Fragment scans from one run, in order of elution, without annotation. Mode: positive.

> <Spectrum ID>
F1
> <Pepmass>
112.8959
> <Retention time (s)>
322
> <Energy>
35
# Peak m/z	rel. int.
78.9188	393
79.0646	324
91.0750	392
112.8961	999

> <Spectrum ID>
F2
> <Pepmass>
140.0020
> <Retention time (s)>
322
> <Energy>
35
# Peak m/z	rel. int.
56.9902	976
69.0339	928
100.8939	933
116.0087	999

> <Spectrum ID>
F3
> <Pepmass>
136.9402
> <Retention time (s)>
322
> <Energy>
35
# Peak m/z	rel. int.
57.0484	447
81.0702	828
113.0004	466
119.0356	999

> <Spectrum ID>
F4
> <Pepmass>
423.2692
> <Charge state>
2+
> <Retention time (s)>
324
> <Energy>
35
# Peak m/z	rel. int.
50.0142	83
61.2916	74
72.5793	98
86.0969	164
100.9040	90
104.3903	86
112.8961	306
114.8937	202
116.7666	86
120.9570	84
135.0806	147
269.2967	111
327.1769	86
327.3016	95
423.2708	999
487.3557	94
508.6549	98
602.1425	96
682.8841	91

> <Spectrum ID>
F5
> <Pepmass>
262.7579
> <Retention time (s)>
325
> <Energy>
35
# Peak m/z	rel. int.
59.0495	314
106.9833	67
112.8963	999
112.9004	134
114.8936	477
152.0998	65
179.0230	65
206.9956	69
237.2727	67
242.0045	85

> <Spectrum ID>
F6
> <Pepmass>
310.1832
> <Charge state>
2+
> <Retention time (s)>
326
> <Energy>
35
# Peak m/z	rel. int.
51.9497	297
57.4416	329
60.4384	324
64.5489	297
71.5621	290
74.0208	344
76.8417	343
97.5146	300
101.0598	350
107.4129	318
114.8939	389
117.2093	322
138.2614	293
146.0818	728
146.6549	364
175.8949	327
211.3156	337
214.8494	340
218.5633	335
249.8862	348
276.0383	334
280.1737	999
310.1838	590
318.8164	323
364.1940	347
371.8345	320
474.2854	392
522.9681	344

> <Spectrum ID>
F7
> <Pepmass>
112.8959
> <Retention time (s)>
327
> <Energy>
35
# Peak m/z	rel. int.
52.0719	421
87.0905	460
112.8962	999

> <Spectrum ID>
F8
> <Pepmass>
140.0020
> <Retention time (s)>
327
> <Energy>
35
# Peak m/z	rel. int.
62.0156	994
69.9644	833
80.9746	999
95.0720	896

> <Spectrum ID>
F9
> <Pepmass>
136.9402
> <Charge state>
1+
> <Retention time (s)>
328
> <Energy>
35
# Peak m/z	rel. int.
57.0597	786
81.0701	999
97.0366	847
101.8906	791
119.0356	864
120.0208	714
122.9063	798
122.9307	714

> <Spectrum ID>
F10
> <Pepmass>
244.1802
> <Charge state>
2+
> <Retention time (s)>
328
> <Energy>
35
# Peak m/z	rel. int.
58.0655	61
72.0812	96
74.0969	39
84.0812	60
86.0969	741
87.1000	21
98.0971	32
102.0919	84
107.0494	19
112.1126	146
112.8962	83
114.1280	24
118.5865	65
130.1232	61
132.6022	62
135.0810	36
161.0964	18
235.1761	39
244.1811	999
358.2389	53
384.2538	37

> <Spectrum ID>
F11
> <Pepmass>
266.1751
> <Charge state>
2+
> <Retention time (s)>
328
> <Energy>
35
# Peak m/z	rel. int.
52.5290	164
54.5908	192
56.8598	158
68.4500	171
70.6162	180
72.0811	838
78.6317	191
81.9047	186
86.0967	377
101.6123	162
106.5316	174
112.8961	248
114.8937	283
116.8915	165
130.2783	197
137.3930	185
139.2134	179
194.3623	180
236.1656	999
236.6678	273
266.1760	558
268.7109	187
285.2477	194
341.2449	175
400.2494	399
462.2979	203

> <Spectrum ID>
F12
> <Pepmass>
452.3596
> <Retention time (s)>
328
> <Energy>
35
# Peak m/z	rel. int.
88.9954	99
112.8963	881
114.0917	131
114.8935	234
201.8924	102
209.1657	207
220.7446	110
234.8743	110
364.1035	129
452.3612	999

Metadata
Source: Vibrio cholerae
Acquired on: Thermo Fusion Orbitrap
Method: hilic pos
Material: bacterial cells
Strain: N16961 background
Sample: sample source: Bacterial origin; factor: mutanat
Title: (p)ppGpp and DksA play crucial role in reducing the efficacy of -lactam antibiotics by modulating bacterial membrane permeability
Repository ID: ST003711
